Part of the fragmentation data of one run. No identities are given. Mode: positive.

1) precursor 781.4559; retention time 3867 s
strong (>30%): 640.7538 656.7126 683.7489 737.6310 738.6646
medium (5-30%): 389.3885 392.3348 393.3002 414.3206 420.3416 421.3224 639.7870 655.9427 657.7240 661.6583 721.6094 722.6448 763.7173 764.7380
weak (<5%): 184.0758 362.4079 390.3410 442.3903 597.5362 598.5214 617.6789 658.6555 762.7004

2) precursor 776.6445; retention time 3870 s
strong (>30%): 184.0195 371.0576 635.7444
medium (5-30%): 185.0050 186.0289 385.4223 392.3564 577.7260 591.6326 652.7811 758.7358
weak (<5%): 390.3911 635.0765 653.8162 733.6531 759.6725

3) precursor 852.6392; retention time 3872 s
strong (>30%): 184.0730
medium (5-30%): 425.3984 711.6270
weak (<5%): 95.0851 124.9995 185.0763 203.1791 330.2787

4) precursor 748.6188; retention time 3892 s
strong (>30%): 183.9748
medium (5-30%): 364.2123 607.6160 730.5920
weak (<5%): 184.9303 385.3426

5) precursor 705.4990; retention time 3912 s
strong (>30%): 453.2182 579.3592 705.4995
medium (5-30%): 184.0732 327.0776

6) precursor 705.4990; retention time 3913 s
strong (>30%): 579.4366
medium (5-30%): 453.2723 580.4249
weak (<5%): 184.0096 687.7880

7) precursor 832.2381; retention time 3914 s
strong (>30%): 184.0733 221.0843 281.0511 355.0699
medium (5-30%): 147.0655 149.0448 185.0770 207.0322 225.0428 239.0949 266.9988 285.0095 299.0617 326.9659 341.0175 344.9758 359.0284 400.9846 415.0368 429.0884
weak (<5%): 167.0556 186.0781 295.1021 418.9957 489.0539

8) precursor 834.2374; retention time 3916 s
strong (>30%): 149.0447 184.0731 221.0842 281.0509 299.0611 355.0699 356.0699 357.0673
medium (5-30%): 147.0656 222.0848 223.0795 225.0433 239.0951 266.9994 282.0506 283.0480 285.0096 300.0627 301.0589 341.0175 342.0183 343.0145 359.0280 360.0281 402.9803 415.0347 416.0382 417.0346

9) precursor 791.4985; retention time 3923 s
strong (>30%): 183.9799 417.4625 435.4131 606.6005
medium (5-30%): 184.9908 321.9557 605.6502 645.7437 667.6738 693.7510 772.9613 773.8936 774.5497
weak (<5%): 186.0291 649.6889 650.6523 671.7885 731.5521

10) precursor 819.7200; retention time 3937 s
strong (>30%): 183.9907
medium (5-30%): 184.9715 185.9810 634.6819 801.8038
weak (<5%): 678.7272 709.4617 760.8149

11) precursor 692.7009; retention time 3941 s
strong (>30%): 184.0858 634.6905 674.7676 675.7278
medium (5-30%): 632.6816 657.7294 676.4795
weak (<5%): 185.0139 237.1867 342.4110 352.3919 426.4760 436.4711 440.4061 444.3389 487.2483 507.2946 511.4226 531.7212 551.7054 566.5757 577.7944 614.5702 620.5919 633.5921 644.8439 656.7394 673.2790

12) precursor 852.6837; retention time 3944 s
strong (>30%): 184.0114 711.7502 793.7201
medium (5-30%): 792.7251
weak (<5%): 184.7803 549.7078 653.6832 672.7280 729.7407 834.9213

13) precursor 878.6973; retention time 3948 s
strong (>30%): 183.9756
medium (5-30%): 737.7646 818.7298 819.8089
weak (<5%): 592.4672 695.7327 860.9675

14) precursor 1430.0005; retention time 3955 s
strong (>30%): 575.5071 851.7195 1179.3064 1369.3741 1372.4639 1411.2839 1412.0294
medium (5-30%): 535.5674 545.0106 578.5275 592.5605 602.6179 603.5126 812.7004 821.8118 823.6687 824.7812 877.6621 880.5598 914.7424 928.2046 943.6705 1053.9325 1166.0952 1260.0256 1300.1180 1337.9486 1385.9550

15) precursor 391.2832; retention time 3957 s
strong (>30%): 148.9525 279.1131
medium (5-30%): 71.0517 113.0289 166.9082 261.1594 294.2946
weak (<5%): 374.4311

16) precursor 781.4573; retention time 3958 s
strong (>30%): 389.3859 407.3823
medium (5-30%): 339.9543 764.2890
weak (<5%): 406.0717 656.6733 762.8947

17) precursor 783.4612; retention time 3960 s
strong (>30%): 407.4278 408.4571 409.4860 723.5690 724.5552
medium (5-30%): 184.0001 340.0629 341.0973 342.0705 389.4327 390.4548 391.4662 599.6625 600.7173 658.9085 739.6655 764.9388 765.7468 766.5844
weak (<5%): 659.8244 740.7138

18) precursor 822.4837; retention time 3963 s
strong (>30%): 184.0278 763.6375
weak (<5%): 462.3226 549.5594 639.6820 681.6626 698.7432 724.6414 779.5681 804.8307 805.7126 813.8975

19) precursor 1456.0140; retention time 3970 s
strong (>30%): 601.7709 602.7240 603.6809 729.2675 851.5750 852.3298 853.6094 855.6068 857.7469 861.6108 875.5634 878.6631 879.5975 883.9924 1019.8451 1132.0625 1395.4725 1437.3214 1438.2957
medium (5-30%): 579.6234 759.6974 865.6001 880.5457 1343.3308 1350.1388 1412.6006 1413.3080 1434.2101

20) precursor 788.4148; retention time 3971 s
strong (>30%): 183.9988 647.7119
medium (5-30%): 392.3095 393.3412 449.4797
weak (<5%): 184.9754 394.4310 396.4307 448.3962 603.6798 769.8147 770.8234

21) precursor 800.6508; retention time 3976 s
strong (>30%): 183.9666
medium (5-30%): 378.3339 392.3037 406.3291 659.7108 740.6794 741.7176 782.7898
weak (<5%): 364.2792 395.3572 409.4452 420.4130 423.3892 462.4456 474.4210 504.4286 532.4595 739.7283 757.5355 781.8387 783.8030

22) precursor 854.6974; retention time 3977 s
strong (>30%): 183.9791 713.7211 811.6584
medium (5-30%): 795.0930 795.7432
weak (<5%): 185.0136 655.6359 712.7841 810.6132 835.9048 836.8489 837.6787

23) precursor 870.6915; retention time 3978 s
strong (>30%): 184.0048
medium (5-30%): 685.7366 811.6738 853.0081
weak (<5%): 504.4918 606.7046 810.8452 812.8046 851.7815

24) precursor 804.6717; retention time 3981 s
strong (>30%): 184.0730
medium (5-30%): 185.0766 186.0775 804.6749
weak (<5%): 124.9996

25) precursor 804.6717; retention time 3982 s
strong (>30%): 184.0113
medium (5-30%): 185.0089 605.6312 663.6651
weak (<5%): 186.0745 680.8405 745.6672 786.8348 787.6706

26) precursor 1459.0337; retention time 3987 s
strong (>30%): 822.5076 857.5562 858.5924 875.6305 885.6902 1277.2306 1400.1787 1426.3960 1440.3353 1441.3972
medium (5-30%): 355.0909 577.6357 601.5967 752.5082 777.7442 787.5674 849.5397 866.6768 868.5869 871.4379 876.8024 884.7209 897.4854 932.9316 1269.5659 1313.3872 1398.2935 1427.0436

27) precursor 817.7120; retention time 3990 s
strong (>30%): 184.0040
medium (5-30%): 799.7684
weak (<5%): 184.8877 676.7164

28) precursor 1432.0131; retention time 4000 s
strong (>30%): 489.4789 837.5225 843.4238 851.2406 868.6704 981.3105 1141.3889 1329.1692 1340.8733 1342.0798 1343.9501 1353.4733 1413.4210 1414.1581 1415.3303
medium (5-30%): 477.4106 575.7051 577.8723 624.6016 637.5172 801.9030 822.7828 853.3562 858.1758 871.3986 942.3766 1356.2935 1388.3168

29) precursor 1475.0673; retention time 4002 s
strong (>30%): 853.6097 854.6337 871.4686 872.5260 881.6216 882.6498 899.5585 900.5524
medium (5-30%): 575.5604 576.5117 599.6345 601.6558 602.6833 603.5527 604.6560 746.6081 855.6239 856.6132 873.5485 874.5771 875.5248 876.5825 879.5620 880.6715 897.5609 898.6772 1192.8251 1457.2400

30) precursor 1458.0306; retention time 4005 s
strong (>30%): 578.5704 604.6438 605.7443 851.5836 852.6833 875.7991 879.7321 880.5483 881.6827 1398.3505
medium (5-30%): 577.7121 601.8743 602.6199 606.6775 743.6737 839.4977 853.6377 854.6566 856.3275 857.6381 878.5696 882.8357 883.7012 938.7606 1126.1187 1318.5165 1439.3082 1449.3662

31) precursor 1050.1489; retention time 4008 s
strong (>30%): 524.6569 525.6420 526.6365

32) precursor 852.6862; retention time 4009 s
strong (>30%): 184.0263 711.7516 793.7486 809.7007
medium (5-30%): 605.7413 792.6785
weak (<5%): 553.6016 577.7325 579.6464 604.7483 653.7275 669.7235 689.8432 729.8699 834.8442 835.7949

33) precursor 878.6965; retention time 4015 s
strong (>30%): 184.0232 604.6567
medium (5-30%): 603.6883 818.7768 819.8032 835.7545 861.0481 861.9820
weak (<5%): 275.0711 451.5230 465.4965 521.5356 579.5510 592.6448 605.7200 695.8452 737.7851 796.8206 817.7916 820.7482

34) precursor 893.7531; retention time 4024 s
strong (>30%): 184.0733 524.5754
medium (5-30%): 146.9818 185.0760 688.6224 710.6149
weak (<5%): 95.8799 97.0998 109.1021 132.9735 152.0863 163.9438 175.8411 207.1099 220.7892 228.7796 281.7033 341.0048 421.3469 439.7887 489.9447 557.1935 832.4424

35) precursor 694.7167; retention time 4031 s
strong (>30%): 636.8237 676.7622 677.6905
medium (5-30%): 309.3502 311.3563 369.4482 411.3751 438.3947 439.4294 554.0481 571.6550 631.7149 634.4662 638.1703 649.6891 659.1145 659.7813 663.0462 664.7292 686.0691
weak (<5%): 239.2669 247.1968 278.2443 321.2746 354.4362 413.2480 652.6656 667.7654

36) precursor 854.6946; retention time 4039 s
strong (>30%): 183.9683
medium (5-30%): 579.6566 713.6776 794.7096 795.7067 811.8135 836.8291 837.6833
weak (<5%): 578.5831 580.6707 592.5399 655.6921 691.8533 835.9448

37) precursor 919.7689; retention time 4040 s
strong (>30%): 184.0730
medium (5-30%): 124.9995 139.9213 146.9819 185.0759 240.1484 264.7613 268.0433 550.5974 639.1428 736.6359 781.2343 795.1824 832.5984 884.0798
weak (<5%): 90.9747 197.8763 231.0995 232.8827 312.8435 652.1976 735.4948

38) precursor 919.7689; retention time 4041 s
strong (>30%): 832.6431 860.6564 901.8799 902.8268
medium (5-30%): 341.3552 369.1512 550.7745 579.7161 591.7418 637.8223 638.6511 639.2910 646.5314 663.7211 667.4713 734.8174 736.6910 783.9130 834.9283 837.9083 854.5559 859.7404 861.8671 883.1628 884.2875 885.0031 901.2288 908.8530

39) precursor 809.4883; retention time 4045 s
strong (>30%): 417.4796 435.5023
medium (5-30%): 340.0369 434.8572 791.8069 792.4952

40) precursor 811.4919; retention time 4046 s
strong (>30%): 417.4506 418.4451 419.4714 435.4938 436.4813 437.4974 751.6290 752.6740 793.3038 794.3953
medium (5-30%): 183.9964 339.9236 341.0880 342.0717 434.8577 627.6807 767.7305 768.6294 791.9116
weak (<5%): 292.3448 305.3244 319.3213 628.7454 750.6206

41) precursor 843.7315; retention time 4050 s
strong (>30%): 183.9865
medium (5-30%): 825.8723
weak (<5%): 184.9473 702.8365 719.6974 825.1630

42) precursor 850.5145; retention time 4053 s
strong (>30%): 146.9816 184.0731 791.5923
medium (5-30%): 645.6173 667.5995
weak (<5%): 97.1009 274.9723

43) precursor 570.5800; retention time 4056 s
strong (>30%): 553.5011 570.5732
medium (5-30%): 371.2835 512.5071 535.2845 552.5026 561.5629 562.7136
weak (<5%): 251.1516 311.3219 373.3734 427.5129 430.1986 431.2234 451.6930 463.4466 465.4138 483.3990 485.4109 494.2189 509.4629 510.4026 511.4242 521.4623 542.2468 543.4340 554.4081

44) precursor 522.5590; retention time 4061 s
strong (>30%): 506.6401

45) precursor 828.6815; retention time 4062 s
strong (>30%): 183.9673
medium (5-30%): 687.6880
weak (<5%): 629.4935 769.6600 810.9366

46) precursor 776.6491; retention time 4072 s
strong (>30%): 184.0111
medium (5-30%): 392.4114 591.6744 758.8411
weak (<5%): 185.0414 385.4177 390.4308 577.6640 635.8049 757.9307 759.7935

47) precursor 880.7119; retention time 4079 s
strong (>30%): 183.9947 739.8447 821.7397 837.7159
medium (5-30%): 553.6554 579.5848 592.6658 605.6941 795.6358 820.6973 822.7626 862.2158 863.1394 863.9442
weak (<5%): 278.9851 466.6655 534.6047 581.6195 599.4955 607.7380 633.7676 635.5696 640.6693 697.6701 793.7590 798.9005 838.6115 845.2874

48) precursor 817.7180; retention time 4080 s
strong (>30%): 184.0088 676.7604
medium (5-30%): 184.9666 693.7816 799.9453
weak (<5%): 632.7007 671.7481 676.1360 757.8896 758.7067 800.8953

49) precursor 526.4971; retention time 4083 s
strong (>30%): 526.4977
weak (<5%): 268.2999 269.3031 296.3311 297.3345 507.5690

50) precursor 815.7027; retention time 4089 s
strong (>30%): 183.9641 675.7334
medium (5-30%): 184.9919 519.5261 545.5040 571.5873 575.5356 631.6450 757.6392 798.7744 799.7057
weak (<5%): 476.5242 477.4743 493.5143 517.5834 521.5706 547.5882 573.6147 599.6121 692.6609 756.9542 781.7730 800.7245

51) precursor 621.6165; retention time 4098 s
strong (>30%): 155.0163 169.0671 183.1047 197.1523 211.2019 225.2460 239.2281 297.2347 309.2627 347.3393 351.3568 365.3067 435.4665 603.5835 604.6718
medium (5-30%): 141.0857 253.1844 257.2352 263.2845 267.3117 281.3268 323.3029 379.3998 389.3474 463.4538 565.3546 593.7488 602.7561

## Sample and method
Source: Homo sapiens
Mass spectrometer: LTQ Orbitrap Velos
Study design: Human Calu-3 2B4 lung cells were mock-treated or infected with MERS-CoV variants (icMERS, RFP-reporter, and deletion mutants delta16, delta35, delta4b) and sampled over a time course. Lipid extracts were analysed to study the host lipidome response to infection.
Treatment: MERS-CoV expressing RFP infection
Method: lipidomics, positive mode
Material: Calu-3 2B4 cells
Time: 7 hours
Data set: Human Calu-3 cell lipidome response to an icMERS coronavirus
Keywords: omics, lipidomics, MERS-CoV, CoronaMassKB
